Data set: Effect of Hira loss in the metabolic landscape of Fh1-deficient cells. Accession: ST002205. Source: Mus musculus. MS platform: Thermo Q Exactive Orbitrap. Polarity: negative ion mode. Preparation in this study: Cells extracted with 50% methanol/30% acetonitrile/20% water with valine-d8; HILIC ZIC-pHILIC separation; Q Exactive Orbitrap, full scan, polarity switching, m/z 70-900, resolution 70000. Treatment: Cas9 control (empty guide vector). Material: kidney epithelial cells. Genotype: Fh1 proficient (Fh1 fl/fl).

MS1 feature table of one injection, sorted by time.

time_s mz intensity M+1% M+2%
761 426.023 9.2e5 - -
761 527.958 5.9e5 - -
761 603.967 5.6e5 11 -
761 80.965 3.0e5 - -
761 126.499 1.3e5 - -
761 317.099 1.1e5 - -
761 701.944 1.0e5 - -
761 192.023 1.0e5 - -
761 154.975 9.1e4 - -
762 168.981 1.1e6 - -
762 440.133 5.2e5 20 -
762 158.926 1.9e5 - -
763 219.563 5.9e5 19 -
763 529.957 9.0e4 - -
763 403.557 8.4e4 - -
764 282.963 4.2e5 - -
764 528.961 1.7e5 - -
764 284.912 1.3e5 - -
764 325.001 1.2e5 - -
764 370.979 8.9e4 - -
764 382.551 8.3e4 - -
765 205.036 1.7e5 - -
765 625.949 1.3e5 - -
765 742.070 1.2e5 33 -
765 427.027 8.8e4 - -
765 219.165 8.3e4 - -
766 309.507 9.1e4 - -
769 303.084 1.1e6 11 -
769 401.051 5.3e5 12 -
769 401.062 8.5e4 - -
770 125.900 1.4e5 - -
770 213.186 8.8e4 - -
771 180.982 2.4e5 - -
773 136.992 6.1e5 - -
773 129.033 3.9e5 - -
773 343.068 1.5e5 - -
773 171.103 1.4e5 - -
775 184.959 1.6e5 - -
775 96.977 1.2e5 - -
776 80.965 3.1e5 - -
776 198.894 1.6e5 - -
776 139.051 1.2e5 - -
777 402.012 4.8e5 10 -
777 154.966 2.1e5 - -
777 314.881 2.1e5 - -
777 394.847 1.7e5 - -
777 187.025 1.1e5 - -
777 352.891 9.4e4 - -
778 96.977 9.8e4 - -
779 289.068 5.6e5 13 -
779 387.046 1.6e5 - -
779 125.900 1.2e5 - -
780 387.036 4.0e5 - -
780 271.058 1.8e5 - -
780 200.987 1.5e5 - -
780 354.839 1.2e5 - -
780 83.014 9.2e4 - -
782 186.965 1.1e5 - -
783 588.076 3.0e5 22 -
783 243.018 1.3e5 - -
784 93.035 1.1e6 - -
784 125.900 1.1e5 - -
784 223.029 1.0e5 - -
785 611.146 5.4e5 23 9
785 305.069 3.6e5 27 -
785 292.915 1.4e5 - -
785 294.863 9.9e4 - -
785 234.959 9.6e4 - -
785 196.941 8.6e4 - -
786 129.033 3.6e5 - -
786 275.089 1.2e5 - -
786 236.975 1.1e5 - -
786 96.957 1.1e5 - -
787 93.035 1.1e6 - -
787 85.029 4.2e5 - -
788 216.910 3.1e5 - -
788 308.049 1.9e5 - -
788 153.067 1.6e5 - -
788 197.886 9.2e4 - -
790 371.539 1.0e6 24 -
790 176.917 7.1e5 - -
790 195.927 6.8e5 - -
790 196.886 5.8e5 - -
790 111.009 5.6e5 - -
790 744.086 4.9e5 24 -
790 353.005 2.4e5 - -
790 98.964 2.1e5 - -
790 216.919 1.8e5 - -
790 266.741 1.8e5 - -
790 97.960 1.8e5 - -
790 125.900 1.6e5 - -
790 118.942 1.5e5 - -
790 334.871 1.3e5 - -
791 176.927 8.6e5 - -
791 272.915 3.3e5 - -
791 98.967 2.1e5 - -
791 314.896 1.7e5 - -
791 198.918 1.2e5 - -
791 175.937 9.9e4 - -
792 266.901 2.2e5 - -
792 96.956 1.3e5 - -
792 244.953 9.3e4 - -
793 261.073 9.9e5 12 -
793 107.934 1.6e5 - -
793 96.973 1.2e5 - -
794 254.904 1.0e6 - -
794 236.894 1.7e5 - -
794 465.983 1.2e5 - -
794 270.926 1.2e5 - -
794 96.957 1.1e5 - -
794 332.882 9.4e4 - -
794 350.892 8.9e4 - -
795 247.058 3.9e5 - -
795 229.047 1.4e5 - -
797 93.035 9.9e5 - -
797 352.959 1.6e5 - -
798 282.954 1.0e6 5 7
798 244.998 2.2e5 - -
798 252.915 1.7e5 - -
798 534.806 9.1e4 - -
799 512.824 1.8e5 - -
800 292.924 9.6e5 - -
800 390.902 1.1e5 - -
800 406.035 1.0e5 - -
801 129.033 3.8e5 - -
801 125.900 1.1e5 - -
801 168.981 1.0e5 - -
802 504.013 1.0e5 - -
802 187.025 8.7e4 - -
804 412.883 2.5e5 - -
807 129.092 8.3e5 - -
807 184.977 8.9e4 - -
808 290.968 2.0e5 - -
808 388.935 1.5e5 - -
809 402.996 3.8e5 - -
809 251.962 1.0e5 - -
811 442.018 2.2e5 - -
811 504.930 1.7e5 - -
811 604.072 1.5e5 - -
811 125.900 1.3e5 - -
811 189.041 1.1e5 - -
812 580.940 1.7e5 - -
812 602.923 1.3e5 - -
812 284.912 9.0e4 - -
812 158.926 8.7e4 - -
815 136.992 5.4e5 - -
815 175.025 1.1e5 - -
818 129.092 8.2e5 - -
824 352.891 1.3e5 - -
824 125.900 1.3e5 - -
825 205.036 2.8e5 - -
825 189.004 1.0e5 - -
826 334.880 8.0e5 6 -
826 136.992 5.8e5 - -
826 236.903 4.1e5 - -
826 236.984 2.0e5 - -
826 282.963 1.5e5 - -
827 184.986 9.3e5 5 -
827 394.847 2.4e5 - -
828 265.149 2.2e5 - -
828 195.992 9.3e4 - -
829 461.161 8.6e4 - -
831 78.959 1.1e6 - -
831 255.913 1.1e5 - -
831 363.126 1.1e5 - -
832 172.993 1.1e5 - -
832 161.009 8.8e4 - -
834 116.983 1.4e5 - -
834 422.089 1.3e5 - -
834 191.029 1.0e5 - -
834 279.981 9.8e4 - -
834 219.187 8.9e4 - -
835 173.009 6.3e5 7 -
835 481.978 5.1e5 - -
836 129.092 8.8e5 - -
836 111.009 6.2e5 - -
836 191.011 1.1e5 - -
838 198.894 1.6e5 - -
839 178.885 4.9e5 - -
841 191.015 1.8e5 - -
841 354.839 1.5e5 - -
841 198.954 9.0e4 - -
842 248.024 1.2e5 - -
842 191.029 1.1e5 - -
843 197.895 6.1e5 - -
843 129.033 3.5e5 - -
845 78.959 9.5e5 - -
845 194.901 2.7e5 - -
846 147.030 7.3e5 - -
847 111.009 6.7e5 - -
847 73.029 3.9e5 - -
847 145.124 9.6e4 - -
848 125.900 1.1e5 - -
848 144.759 1.0e5 - -
849 275.873 1.7e5 - -
849 219.165 9.6e4 - -
852 87.009 3.8e5 - -
854 98.967 1.9e5 - -
856 129.033 3.4e5 - -
857 87.009 4.0e5 - -
857 207.103 1.4e5 - -
859 233.031 1.3e5 - -
860 93.035 1.1e6 - -
860 191.011 1.4e5 - -
860 125.900 9.1e4 - -
863 96.971 1.1e5 - -
863 392.858 1.1e5 - -
864 111.009 1.0e6 - -
864 219.187 8.8e4 - -
864 172.001 8.3e4 - -
866 85.029 3.2e5 - -
866 314.962 1.1e5 - -
866 315.880 8.4e4 - -
867 274.873 1.1e6 - -
867 93.035 1.0e6 - -
867 314.881 7.5e5 - -
867 374.848 1.3e5 - -
867 348.903 1.2e5 - -
868 352.850 2.4e5 27 -
868 273.884 1.2e5 - -
868 296.870 8.5e4 - -
869 111.009 1.0e6 - -
871 332.891 1.3e5 - -
873 93.035 1.0e6 - -
873 98.967 2.0e5 - -
873 191.011 1.7e5 - -
873 118.918 1.2e5 - -
874 272.884 4.7e5 - -
874 521.985 1.6e5 - -
875 174.989 1.6e5 - -
875 191.027 1.5e5 - -
877 87.009 4.2e5 - -
878 85.029 2.9e5 - -
878 80.917 2.5e5 - -
878 196.904 1.1e5 - -
880 138.020 7.9e5 - -
881 434.865 9.1e4 - -
882 93.035 1.0e6 - -
882 338.989 4.3e5 - -
882 336.888 1.6e5 - -
882 265.058 1.2e5 - -
882 125.900 9.7e4 - -
883 129.033 3.3e5 - -
883 216.929 3.0e5 - -
883 191.011 2.2e5 - -
883 428.017 8.7e4 - -
884 87.009 4.4e5 - -
885 78.919 2.2e5 - -
885 225.008 1.1e5 - -
887 78.959 7.1e5 - -
887 209.009 1.6e5 - -
887 194.902 1.1e5 - -
888 358.901 4.8e5 - -
890 80.917 2.6e5 - -
890 110.025 2.3e5 - -
891 195.906 5.2e5 - -
891 87.009 4.4e5 - -
896 85.029 2.9e5 - -
896 191.028 2.0e5 - -
897 87.009 4.6e5 - -
897 143.916 1.3e5 - -
898 116.929 1.1e6 - -
898 129.033 3.4e5 - -
898 125.901 1.2e5 - -
898 320.063 1.1e5 - -
899 174.102 9.6e4 - -
901 271.082 2.2e5 - -
901 140.036 1.4e5 - -
901 195.086 1.4e5 - -
901 293.064 1.3e5 - -
902 131.083 6.0e5 7 -
903 193.024 5.1e5 - -
903 112.012 1.1e5 - -
905 78.959 6.1e5 - -
905 85.029 3.2e5 - -
905 191.011 2.3e5 - -
906 76.970 2.1e5 - -
908 129.092 8.3e5 - -
908 210.992 1.5e5 - -
910 125.900 1.0e5 - -
911 114.933 1.8e5 - -
913 125.900 9.7e4 - -
915 116.929 1.1e6 - -
915 219.165 8.5e4 - -
917 129.033 3.6e5 - -
917 192.912 1.8e5 - -
917 194.902 1.1e5 - -
917 270.926 9.7e4 - -
918 93.035 1.0e6 - -
919 293.998 1.1e5 - -
920 78.919 2.6e5 - -
920 426.890 9.1e4 - -
922 330.902 5.4e5 - -
922 152.987 1.2e5 - -
922 286.014 9.8e4 - -
922 255.913 9.0e4 - -
923 80.917 3.0e5 - -
923 390.869 1.4e5 - -
923 408.880 1.3e5 - -
923 141.003 1.1e5 - -
923 175.947 1.1e5 - -
923 294.881 8.5e4 - -
924 254.982 1.5e5 - -
924 254.921 9.1e4 - -
925 196.904 1.2e5 - -
925 103.040 9.1e4 - -
925 219.186 8.5e4 - -
929 372.971 1.7e5 - -
929 390.951 9.2e4 - -
930 93.035 1.0e6 - -
930 87.009 4.5e5 - -
930 294.994 3.1e5 - -
930 253.924 1.4e5 - -
930 313.891 1.2e5 - -
930 191.032 9.9e4 - -
931 312.892 6.2e5 - -
931 191.029 2.4e5 - -
932 80.917 3.4e5 - -
932 219.187 8.7e4 - -
933 234.914 7.8e5 - -
933 78.959 5.3e5 - -
934 85.029 3.1e5 - -
936 348.913 2.2e5 - -
936 125.900 9.4e4 - -
936 127.040 8.9e4 - -
937 191.012 2.3e5 - -
939 93.035 9.8e5 - -
939 78.919 3.5e5 - -
939 332.860 1.2e5 - -
939 331.902 8.8e4 - -
939 235.914 8.5e4 - -
940 87.009 4.4e5 - -
941 125.900 8.5e4 - -
943 117.929 1.5e5 - -
943 254.982 9.1e4 - -
944 80.965 2.6e5 - -
945 129.033 3.4e5 - -
947 312.973 1.4e5 - -
948 93.035 1.0e6 - -
948 124.041 4.1e5 - -
948 80.917 3.6e5 - -
948 191.011 2.4e5 - -
950 129.033 3.3e5 - -
950 85.029 3.2e5 - -
950 215.057 2.9e5 9 -
950 172.026 1.0e5 - -
951 90.971 1.8e5 - -
951 330.862 1.1e5 - -
951 219.186 8.8e4 - -
952 87.009 4.5e5 - -
953 229.072 1.5e5 - -
953 125.900 9.0e4 - -
955 78.919 3.9e5 - -
957 146.046 1.4e5 - -
957 155.002 9.3e4 - -
958 80.917 4.0e5 - -
958 85.029 3.4e5 - -
959 254.883 4.5e5 - -
961 78.919 3.4e5 - -
963 191.013 2.3e5 - -
963 260.874 9.5e4 - -
964 252.885 4.4e5 - -
964 87.009 4.2e5 - -
965 129.033 3.2e5 - -
965 126.056 9.0e4 - -
966 73.029 3.8e5 - -
966 101.024 3.6e5 - -
966 113.061 1.0e5 - -
967 214.071 1.1e5 - -
967 238.911 8.4e4 - -
970 239.093 9.2e4 - -
971 78.919 3.5e5 - -
971 184.062 3.0e5 - -
971 158.926 2.7e5 - -
971 191.013 1.9e5 - -
971 240.088 9.6e4 - -
972 282.099 9.6e4 - -
973 129.033 3.2e5 - -
973 340.841 1.4e5 - -
975 165.020 4.9e5 - -
975 189.041 1.0e5 - -
975 93.001 9.2e4 - -
977 147.030 6.5e5 6 -
977 235.954 3.0e5 - -
977 313.932 1.4e5 - -
977 241.072 1.1e5 - -
977 125.900 1.0e5 - -
978 140.072 6.6e5 - -
979 93.035 1.0e6 - -
979 120.972 1.3e5 - -
980 138.020 7.4e5 - -
980 78.959 4.1e5 - -
980 243.088 1.3e5 - -
981 96.977 1.6e5 - -
982 201.077 1.4e5 - -
984 239.141 6.6e5 - -
984 187.061 2.5e5 - -
984 398.825 8.7e4 - -
985 269.104 8.4e4 - -
986 129.033 3.6e5 - -
